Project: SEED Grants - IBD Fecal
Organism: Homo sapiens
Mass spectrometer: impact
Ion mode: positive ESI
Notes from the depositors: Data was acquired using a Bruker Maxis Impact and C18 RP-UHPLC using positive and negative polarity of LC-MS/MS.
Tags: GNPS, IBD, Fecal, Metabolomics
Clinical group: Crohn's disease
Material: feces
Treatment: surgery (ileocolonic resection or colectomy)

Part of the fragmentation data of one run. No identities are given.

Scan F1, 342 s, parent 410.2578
mz,intensity
145.1020,999
309.2602,842
355.2622,490
245.1555,438
147.1169,414
356.2665,390
105.0695,385

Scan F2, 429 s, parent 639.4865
mz,intensity
357.2318,999
339.2223,648
375.2411,362
639.4852,249
358.2354,195
340.2270,160
321.2106,88
376.2432,75
359.2427,41
322.2154,25
341.2211,22
337.2361,21
353.2031,15
377.2450,14

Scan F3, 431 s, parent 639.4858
mz,intensity
357.2331,999
339.2212,676
375.2450,340
358.2345,186
639.4872,184
340.2245,158
321.2132,126

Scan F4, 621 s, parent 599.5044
mz,intensity
599.5009,999
317.2487,112
558.0176,73
318.2514,51
